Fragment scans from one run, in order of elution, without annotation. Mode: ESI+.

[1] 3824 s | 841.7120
184.0187 : 999
655.6698 : 15
656.6516 : 118
700.5889 : 39
781.7026 : 15
782.5912 : 11
823.7007 : 314

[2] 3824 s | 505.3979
123.0798 : 78
125.1629 : 72
127.1183 : 29
137.0972 : 64
139.0761 : 46
151.1382 : 177
167.1259 : 33
235.2958 : 51
249.1115 : 28
281.2856 : 30
351.3665 : 60
361.4260 : 27
379.4071 : 60
393.4348 : 48
403.4969 : 28
447.4752 : 46
449.5038 : 52
459.6535 : 35
469.5256 : 79
486.5123 : 101
487.5717 : 999
488.5429 : 176

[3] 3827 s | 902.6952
184.0447 : 999
283.3553 : 36
309.3095 : 77
310.3438 : 18
358.4079 : 23
550.4016 : 13
574.6063 : 26
592.5244 : 102
715.6368 : 19
717.6832 : 94
719.6538 : 45
761.7368 : 89
826.7643 : 15
828.4203 : 15
841.8449 : 34
842.7614 : 111
843.6852 : 79
844.8200 : 20
867.6813 : 27
883.8749 : 51
884.8814 : 115
885.8978 : 103

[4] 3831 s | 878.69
184.0794 : 999
185.0746 : 25
311.3780 : 59
312.3410 : 47
527.4637 : 19
564.6277 : 24
590.5090 : 12
592.6230 : 15
693.8119 : 13
695.7839 : 22
737.7416 : 213
818.8337 : 20
819.7675 : 27
843.9109 : 14
859.9335 : 15
860.9455 : 60
861.7541 : 14

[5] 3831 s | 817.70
98.9837 : 29
104.1065 : 13
124.9995 : 104
184.0730 : 999
185.0764 : 232
186.0771 : 91

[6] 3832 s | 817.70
184.0840 : 999
185.0387 : 279
186.0445 : 90
632.6682 : 29
799.1337 : 18
799.7958 : 311

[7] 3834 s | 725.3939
165.1728 : 11
207.2459 : 10
249.2524 : 10
263.2365 : 20
333.3749 : 282
339.9687 : 184
351.3434 : 999
352.2106 : 14
364.3436 : 27
368.4365 : 10
452.4966 : 11
508.5251 : 16
538.5783 : 16
651.5777 : 16
669.6080 : 41
706.7950 : 130
707.7828 : 270
708.4272 : 520

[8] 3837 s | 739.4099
251.2270 : 15
263.1073 : 15
264.2285 : 19
337.3625 : 52
339.9622 : 245
347.3195 : 311
364.2186 : 27
365.3577 : 999
370.4190 : 78
593.5707 : 28
606.5449 : 18
608.7988 : 25
614.6407 : 61
615.6454 : 54
619.6931 : 29
641.6890 : 21
676.6918 : 14
681.7674 : 19
682.5374 : 14
683.6337 : 45
720.7265 : 82
722.1943 : 603

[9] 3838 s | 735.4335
184.0607 : 281
185.0409 : 43
255.1249 : 13
321.9622 : 58
365.4481 : 30
366.3571 : 14
378.3321 : 12
379.4146 : 213
593.5742 : 93
594.5901 : 999
677.6472 : 19
679.6306 : 22
699.7971 : 11
716.7465 : 63
717.7756 : 109
718.5233 : 98

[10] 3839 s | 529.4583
135.0800 : 26
147.0437 : 226
151.0749 : 11
165.0541 : 999
175.1112 : 94
203.1061 : 225
204.1377 : 218
205.1413 : 50
221.1166 : 738
259.1684 : 483
277.1785 : 27
484.4484 : 27
485.4537 : 52
498.4658 : 14

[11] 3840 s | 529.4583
147.1070 : 18
165.0746 : 27
175.1253 : 24
203.1356 : 42
204.1611 : 22
221.1453 : 106
259.2044 : 999
277.1976 : 82
472.7861 : 25
473.4366 : 494
485.5515 : 41
511.5713 : 21

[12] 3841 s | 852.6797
184.0152 : 999
185.0544 : 12
482.5320 : 80
564.5222 : 11
667.5959 : 11
669.4442 : 17
711.6151 : 365
740.6467 : 12
792.5604 : 72
793.6893 : 106
833.9030 : 23
834.9022 : 58
835.5211 : 80

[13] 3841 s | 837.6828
146.9814 : 105
184.0728 : 27
614.6211 : 23
632.6320 : 22
654.6138 : 999
655.6218 : 31
778.6055 : 415
779.6147 : 14
837.6774 : 31

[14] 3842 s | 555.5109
145.0841 : 76
173.0776 : 289
174.1583 : 32
201.1117 : 999
202.1417 : 118
203.1322 : 24
217.1829 : 30
219.1764 : 80
243.2169 : 39
485.4607 : 25
499.5128 : 44
520.5987 : 60
536.6199 : 39
537.5529 : 130
538.5233 : 166

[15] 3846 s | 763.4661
184.1235 : 85
263.2935 : 10
291.3406 : 13
305.3342 : 17
322.0165 : 226
389.4279 : 407
407.4249 : 999
578.5220 : 26
620.7226 : 16
621.7434 : 27
622.6548 : 43
744.1971 : 14
744.9587 : 26
745.8361 : 123
746.4842 : 271

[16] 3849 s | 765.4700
184.1704 : 46
291.3286 : 40
322.1016 : 163
323.0956 : 79
323.9849 : 153
389.3866 : 403
391.3819 : 348
407.4131 : 999
408.4521 : 531
409.4149 : 758
503.5034 : 34
580.6281 : 200
619.6636 : 82
641.6686 : 80
666.8830 : 29
667.6273 : 47
709.5612 : 156
730.1990 : 61
730.8671 : 48
746.9706 : 160
747.8613 : 295
748.5617 : 689

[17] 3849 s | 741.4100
340.0090 : 196
341.1123 : 167
342.0651 : 156
365.4319 : 885
366.4194 : 365
453.4542 : 61
454.4976 : 69
467.4724 : 269
468.4980 : 449
551.6043 : 93
552.5440 : 185
566.6545 : 85
583.6875 : 48
624.7291 : 89
678.9593 : 227
681.7758 : 105
683.7702 : 85
685.4969 : 56
705.6474 : 81
722.8837 : 217
723.8560 : 868
724.5088 : 999

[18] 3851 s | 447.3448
83.0849 : 30
85.0979 : 243
99.0966 : 181
139.8939 : 14
141.1045 : 753
149.0750 : 66
167.1284 : 12
286.8995 : 11
289.0451 : 999
307.1808 : 291
429.4640 : 13
431.0889 : 13

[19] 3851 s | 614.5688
204.1005 : 99
264.2685 : 260
296.3314 : 109
297.3335 : 113
353.3978 : 103
370.3678 : 141
371.3694 : 223
384.3838 : 84
385.3861 : 163
398.3999 : 99
399.4014 : 240
412.4178 : 51
413.4164 : 128
425.4747 : 47
427.4319 : 143
441.4489 : 80
455.4628 : 60
483.4860 : 50
483.5390 : 95
539.5578 : 72
551.5939 : 999
558.4139 : 163

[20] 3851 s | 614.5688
264.2935 : 59
313.2721 : 565
341.2817 : 544
353.4240 : 40
370.1715 : 52
371.3927 : 75
384.4218 : 35
385.4290 : 53
392.4577 : 44
398.4372 : 57
413.4841 : 28
426.5040 : 23
427.3745 : 62
550.5891 : 33
551.6023 : 953
557.7252 : 28
558.4734 : 101
579.5247 : 999
580.3058 : 32
595.6509 : 86
596.6616 : 175
597.4852 : 351

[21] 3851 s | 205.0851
113.9301 : 688
121.1004 : 790
135.1167 : 999
149.1336 : 923
205.0855 : 888

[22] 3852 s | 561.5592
95.0850 : 650
97.1007 : 504
109.1008 : 999
111.1165 : 509
113.0593 : 215
121.1009 : 169
123.1166 : 987
125.1322 : 205
137.0959 : 178
137.1322 : 962
141.0908 : 156
149.1321 : 176
151.1478 : 534
155.1063 : 203
163.1478 : 158
165.1270 : 200
165.1635 : 331
179.1429 : 188
179.1792 : 271
183.1377 : 469
207.1741 : 210
543.5486 : 395

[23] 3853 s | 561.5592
165.1701 : 39
267.2342 : 47
281.2521 : 52
295.2497 : 60
309.3529 : 63
323.3211 : 72
337.3871 : 83
351.3520 : 97
365.4435 : 97
379.3933 : 99
393.3846 : 130
407.3946 : 115
421.4421 : 123
435.4589 : 131
449.4304 : 109
459.5435 : 43
463.4798 : 103
477.4988 : 127
491.5632 : 90
505.5936 : 81
525.6101 : 109
543.5862 : 999

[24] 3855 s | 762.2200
147.0652 : 81
149.0445 : 258
151.0412 : 98
184.0730 : 999
185.0766 : 99
221.0839 : 131
223.0804 : 93
225.0425 : 74
281.0505 : 190
282.0506 : 131
283.0476 : 220
284.0482 : 76
299.0615 : 109
300.0620 : 90
301.0580 : 155
341.0161 : 70
342.0175 : 97
343.0144 : 187
357.0667 : 107
361.0248 : 132
417.0335 : 123
419.0318 : 69

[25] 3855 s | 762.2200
184.0699 : 422
281.0782 : 532
282.0857 : 420
283.0642 : 936
284.0409 : 232
285.0914 : 168
301.1354 : 113
343.0386 : 208
357.1034 : 161
429.2878 : 135
430.1464 : 212
431.1061 : 545
432.1182 : 280
433.1245 : 291
504.1992 : 210
505.1542 : 864
506.1509 : 604
507.1598 : 999
577.5472 : 189
620.7042 : 578
621.6857 : 336
745.0684 : 126

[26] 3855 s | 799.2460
184.0118 : 593
185.0026 : 92
515.4720 : 36
516.4531 : 37
614.6588 : 55
615.7498 : 161
616.6272 : 61
626.6382 : 54
643.7205 : 54
644.6944 : 37
657.6190 : 686
658.6486 : 429
710.8969 : 40
711.7297 : 34
738.6986 : 68
739.6391 : 999
740.6892 : 299
741.7920 : 72
755.3016 : 33
763.8127 : 40
780.8082 : 240
781.7528 : 557

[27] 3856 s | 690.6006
294.2523 : 12
297.2798 : 22
315.2731 : 44
341.3582 : 170
365.3960 : 19
367.4130 : 12
389.3236 : 122
547.5307 : 30
634.6223 : 12
655.5952 : 193
671.8061 : 16
672.9002 : 181
673.6707 : 999

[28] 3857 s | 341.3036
83.1196 : 120
85.1222 : 94
95.1114 : 280
97.0998 : 279
103.1303 : 30
109.1193 : 255
111.1032 : 156
123.0962 : 172
125.1355 : 64
137.1710 : 124
151.1292 : 97
153.0656 : 27
179.1989 : 48
193.2450 : 27
229.2821 : 28
249.2161 : 158
265.2731 : 32
267.2470 : 526
285.2860 : 999
323.3462 : 23
324.9578 : 136
326.0315 : 123

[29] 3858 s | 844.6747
184.0458 : 999
185.0432 : 128
606.4590 : 10
607.5300 : 11
659.7944 : 25
660.6910 : 253
785.9054 : 31
786.7853 : 14
799.9549 : 11
809.8781 : 17
826.9125 : 13
827.9138 : 58
828.8746 : 11

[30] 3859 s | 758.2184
147.0653 : 205
149.0444 : 547
167.0549 : 76
207.0319 : 101
221.0838 : 461
223.0633 : 38
225.0424 : 259
239.0944 : 137
266.9981 : 66
281.0504 : 999
285.0090 : 122
299.0609 : 658
326.9648 : 130
341.0167 : 696
344.9758 : 144
355.0692 : 462
359.0274 : 468
400.9838 : 52
415.0356 : 557
429.0872 : 178
475.0022 : 62
503.1059 : 34

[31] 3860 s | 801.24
184.0515 : 999
185.0073 : 40
527.3629 : 43
528.4990 : 19
560.4764 : 25
616.6043 : 35
645.6735 : 48
646.6182 : 25
658.7776 : 23
659.7497 : 356
660.6873 : 186
669.6481 : 24
741.5396 : 150
742.7104 : 54
743.8794 : 43
754.0943 : 19
757.1226 : 21
764.8119 : 60
765.7227 : 45
782.7513 : 436
783.8051 : 465
784.7546 : 29

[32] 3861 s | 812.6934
184.0289 : 92
392.3138 : 85
393.3438 : 102
394.3253 : 67
419.3668 : 35
420.3937 : 58
421.3931 : 39
473.4421 : 40
474.3944 : 53
475.4037 : 42
483.3984 : 41
511.4360 : 208
539.4777 : 43
607.6213 : 73
627.6271 : 169
632.7104 : 183
650.6721 : 63
671.6846 : 570
756.6349 : 46
777.8836 : 95
793.8625 : 59
794.7895 : 999

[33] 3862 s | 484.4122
170.1898 : 20
171.1934 : 10
226.2529 : 10
227.2560 : 12
232.1691 : 839
255.2878 : 9
296.3305 : 9
297.3341 : 14
353.3968 : 20
356.3880 : 68
465.5217 : 25
466.4017 : 10
484.4130 : 999

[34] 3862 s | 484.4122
232.1915 : 714
233.1797 : 161
356.3914 : 999
465.5648 : 156
466.4979 : 210
467.4342 : 163

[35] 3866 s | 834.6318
91.0536 : 120
93.0693 : 114
95.0850 : 127
105.0694 : 123
107.0851 : 89
117.0694 : 74
119.0852 : 184
121.1008 : 124
129.0543 : 135
131.0852 : 93
133.1008 : 134
145.1007 : 67
147.1165 : 72
157.1007 : 71
171.1164 : 67
184.0728 : 287
203.1789 : 189
269.2256 : 94
361.2725 : 999
376.3926 : 349
387.2880 : 164
474.3693 : 503

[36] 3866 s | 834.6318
361.2655 : 137
387.2578 : 19
446.4457 : 16
448.3578 : 72
474.3494 : 999
475.1331 : 23
693.6155 : 26
816.6478 : 144

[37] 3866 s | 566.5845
95.0850 : 18
109.1008 : 14
123.1164 : 11
211.2051 : 18
239.2363 : 34
267.2674 : 999
282.3149 : 25
295.2986 : 27
296.3304 : 12
300.3252 : 62
508.5438 : 15
548.5744 : 115
566.5828 : 194

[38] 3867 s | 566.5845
211.2065 : 14
239.2646 : 28
267.2868 : 999
282.3094 : 34
295.2890 : 30
298.3086 : 18
300.3529 : 199
323.3506 : 13
508.6120 : 33
520.5989 : 10
531.5364 : 13
537.6676 : 22
538.5546 : 13
547.7717 : 21
548.6514 : 284
549.5559 : 152

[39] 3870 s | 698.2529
147.0652 : 161
149.0445 : 419
167.0549 : 46
207.0318 : 232
209.0109 : 36
221.0838 : 999
225.0424 : 552
227.0211 : 11
239.0943 : 308
281.0504 : 422
285.0082 : 16
295.1021 : 341
299.0610 : 252
313.1133 : 29
341.0163 : 22
355.0689 : 91
359.0290 : 14
369.1207 : 140

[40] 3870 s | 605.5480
93.0694 : 33
95.0850 : 333
97.1007 : 196
99.0798 : 16
107.0852 : 34
109.1008 : 267
111.1164 : 122
121.1008 : 131
123.1165 : 147
125.1321 : 34
135.1166 : 132
137.1322 : 78
149.1321 : 66
163.1479 : 31
165.1634 : 42
191.1793 : 16
247.2416 : 59
264.2680 : 48
265.2524 : 147
267.2676 : 61
293.2835 : 17
605.5516 : 999

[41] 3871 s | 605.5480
135.1704 : 80
137.1561 : 58
149.1532 : 72
151.1515 : 97
247.2464 : 199
249.2426 : 85
264.3158 : 273
265.2877 : 898
267.3170 : 319
293.3313 : 123
321.3254 : 232
341.3598 : 300
531.6182 : 150
545.7383 : 63
546.6696 : 54
547.6250 : 48
549.5931 : 62
561.6948 : 54
569.6981 : 144
586.7754 : 390
587.6786 : 999
588.6321 : 82

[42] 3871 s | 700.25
147.0652 : 199
149.0444 : 578
151.0411 : 93
207.0319 : 219
221.0838 : 999
222.0841 : 287
223.0804 : 315
225.0424 : 601
226.0425 : 141
227.0387 : 185
239.0944 : 303
240.0945 : 92
241.0911 : 98
281.0503 : 315
282.0509 : 127
283.0476 : 190
295.1021 : 274
296.1028 : 107
297.0999 : 166
299.0609 : 232
301.0585 : 121
371.1190 : 88

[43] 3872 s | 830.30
184.0329 : 999
185.0650 : 142
186.0024 : 25
645.7328 : 20
687.6671 : 43
688.6550 : 289
689.6688 : 543
769.8223 : 29
770.7986 : 12
771.8131 : 17
787.5963 : 33
811.7756 : 46
812.8322 : 45

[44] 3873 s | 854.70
184.0195 : 999
184.9922 : 48
186.0716 : 14
616.4550 : 15
669.5538 : 22
671.6911 : 17
713.6798 : 629
794.6696 : 11
795.6537 : 34
835.8680 : 17
836.8204 : 50

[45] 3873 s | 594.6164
95.0850 : 18
97.1007 : 10
109.1008 : 14
123.1166 : 11
239.2365 : 177
267.2676 : 366
268.3000 : 9
282.2787 : 9
295.2990 : 349
296.3299 : 14
300.3251 : 17
310.3097 : 387
311.2921 : 18
323.3302 : 185
324.3614 : 15
328.3203 : 105
338.3410 : 10
356.3871 : 10
564.6030 : 8
565.6096 : 25
576.6072 : 61
594.6169 : 999

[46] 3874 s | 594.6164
239.2426 : 98
267.2544 : 261
272.2856 : 12
295.3206 : 300
296.2955 : 10
300.3681 : 30
310.3041 : 999
310.9146 : 35
323.3543 : 171
327.7302 : 15
328.3518 : 366
356.4393 : 23
548.6874 : 17
558.6340 : 14
565.6813 : 15
575.6939 : 12
576.6310 : 185
577.5350 : 34

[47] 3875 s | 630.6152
264.2997 : 654
264.9591 : 21
282.3246 : 58
366.4240 : 29
408.4324 : 22
600.6789 : 150
612.6688 : 999
613.4380 : 24

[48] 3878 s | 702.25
207.1389 : 58
221.0867 : 251
222.0848 : 156
223.0360 : 273
224.1718 : 81
225.1437 : 84
295.0788 : 204
296.1331 : 241
297.1027 : 323
298.1486 : 109
299.1369 : 100
369.1610 : 125
370.1212 : 170
371.1337 : 413
372.1369 : 187
373.0850 : 200
445.1620 : 114
447.1803 : 65
643.7328 : 58
683.8174 : 288
685.0572 : 999
685.7515 : 60

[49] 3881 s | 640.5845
296.3277 : 67
311.3185 : 52
339.3160 : 52
341.3170 : 81
352.4073 : 372
355.3758 : 86
368.3783 : 66
398.4148 : 318
412.4335 : 130
440.4070 : 33
454.5281 : 69
468.4700 : 368
482.5290 : 89
496.5133 : 41
566.6019 : 44
580.6206 : 35
594.6151 : 79
604.6874 : 42
605.6059 : 87
606.6849 : 61
622.6693 : 999
623.6700 : 96

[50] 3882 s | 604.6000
252.2788 : 23
264.3070 : 830
265.2597 : 15
282.2941 : 75
340.3842 : 52
364.3802 : 11
545.5789 : 10
546.5441 : 18
574.5721 : 159
586.6026 : 999
587.3303 : 29

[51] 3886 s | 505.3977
151.1787 : 142
165.2018 : 70
193.1219 : 78
221.2002 : 38
263.2865 : 45
281.1818 : 39
282.3047 : 169
283.2782 : 322
299.3517 : 61
319.3489 : 41
351.3628 : 49
365.4117 : 55
367.2964 : 39
379.2920 : 61
393.1799 : 61
407.3330 : 54
421.2934 : 46
449.3462 : 70
458.4629 : 51
469.4920 : 54
487.4532 : 999
488.4246 : 173

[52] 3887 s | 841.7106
184.0115 : 999
339.9506 : 18
655.6787 : 15
656.6188 : 180
700.7517 : 27
717.6804 : 56
764.7044 : 11
781.7673 : 30
782.7419 : 24
783.9655 : 14
805.6753 : 14
823.7914 : 353

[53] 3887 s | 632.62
93.0693 : 22
95.0850 : 54
97.1007 : 20
107.0852 : 21
109.1008 : 42
111.1165 : 12
121.1008 : 35
123.1166 : 21
135.1165 : 25
149.1320 : 13
252.2681 : 115
253.2715 : 119
254.2746 : 31
264.2679 : 872
265.2711 : 999
266.2743 : 243
282.2785 : 194
283.2817 : 211
284.2843 : 51
613.6085 : 43
614.6140 : 28
632.6169 : 13

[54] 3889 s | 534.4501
155.1204 : 68
268.2790 : 999
270.2952 : 402
284.3505 : 114
296.3245 : 76
366.4194 : 62
394.4510 : 78
408.4888 : 83
436.4369 : 94
450.4348 : 119
464.4244 : 82
475.5462 : 68
476.5006 : 94
478.5195 : 99
492.5277 : 75
498.4710 : 70
515.6785 : 134
516.5125 : 745
517.4573 : 142

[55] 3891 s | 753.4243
265.1964 : 12
340.0415 : 211
361.3915 : 360
379.3781 : 999
392.3511 : 18
393.4193 : 14
641.6058 : 22
697.6077 : 198
734.7794 : 34
736.2668 : 370

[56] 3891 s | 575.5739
95.0850 : 642
97.1006 : 440
109.1008 : 999
111.1165 : 350
113.0593 : 876
121.1008 : 312
123.0802 : 286
123.1165 : 950
127.0751 : 287
135.1166 : 279
137.0959 : 362
137.1322 : 772
141.0906 : 260
149.1320 : 233
151.1115 : 236
151.1477 : 640
155.1063 : 399
165.1635 : 368
169.1221 : 233
179.1427 : 252
179.1792 : 226
575.5658 : 760

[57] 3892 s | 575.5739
225.1940 : 93
239.2108 : 100
253.2461 : 119
267.2099 : 122
281.2749 : 122
295.2337 : 124
309.2865 : 149
323.3191 : 168
337.3369 : 122
351.3317 : 156
365.3492 : 164
379.3495 : 139
393.4006 : 132
407.4002 : 159
421.3994 : 105
435.4314 : 131
449.4140 : 127
477.4536 : 93
491.4958 : 119
519.5435 : 110
529.5987 : 94
557.6201 : 999

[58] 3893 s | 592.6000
265.2762 : 31
270.3022 : 16
293.2089 : 17
295.2911 : 39
296.3392 : 15
298.3540 : 16
312.3229 : 16
324.3448 : 22
326.3858 : 30
533.6287 : 16
534.6449 : 37
536.4786 : 79
539.5309 : 19
550.6878 : 17
556.5580 : 58
557.5733 : 87
560.5449 : 54
562.5978 : 15
564.6582 : 247
565.7273 : 69
574.5931 : 499
575.5891 : 999

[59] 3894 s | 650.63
255.1126 : 24
293.1955 : 21
296.3595 : 29
311.3521 : 21
367.3465 : 22
368.3976 : 37
509.1100 : 46
534.6080 : 30
550.5989 : 41
587.6292 : 22
589.9921 : 20
590.7773 : 28
592.6736 : 79
594.5206 : 28
604.6934 : 82
614.6281 : 48
615.7784 : 50
616.7537 : 21
618.7434 : 79
632.7097 : 999
633.6713 : 763
634.3846 : 21

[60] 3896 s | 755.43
209.1870 : 14
235.1432 : 10
340.0849 : 205
340.9889 : 110
342.0911 : 170
361.4397 : 338
363.4279 : 180
364.1613 : 30
379.3861 : 999
380.4463 : 552
381.3858 : 628
615.7279 : 13
695.7960 : 25
698.5865 : 14
699.8270 : 16
706.3425 : 13
720.3807 : 20
724.0200 : 12
734.8975 : 16
736.5793 : 57
737.7604 : 236
738.5764 : 652

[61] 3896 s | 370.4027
282.3147 : 224
283.3224 : 33
284.3303 : 21
300.3251 : 181
326.3771 : 8
352.3927 : 33
370.4027 : 999

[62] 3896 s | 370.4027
282.3469 : 358
283.3246 : 361
284.3532 : 29
300.3432 : 262
314.3480 : 6
326.3486 : 11
352.3883 : 107
353.3727 : 16
370.4038 : 999

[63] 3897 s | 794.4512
184.0991 : 376
313.1845 : 126
467.4744 : 178
494.5661 : 102
495.4117 : 522
521.4224 : 321
523.5248 : 121
549.4220 : 304
577.5668 : 298
607.5873 : 146
609.6981 : 131
614.6360 : 530
632.7043 : 108
653.5963 : 999
734.7760 : 104
737.6932 : 165
738.6714 : 267
751.5967 : 233
759.7357 : 116
775.8273 : 231
776.7744 : 476
777.7004 : 231

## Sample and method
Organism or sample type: Homo sapiens
Instrument: LTQ Orbitrap Velos
Run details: extract: MPLEx chloroform phase (lipids); method: lipidomics, positive mode, HSS T3 column, LTQ Orbitrap Velos; material: primary human microvascular endothelial cells; treatment: mock infection; time: 12 h
Study: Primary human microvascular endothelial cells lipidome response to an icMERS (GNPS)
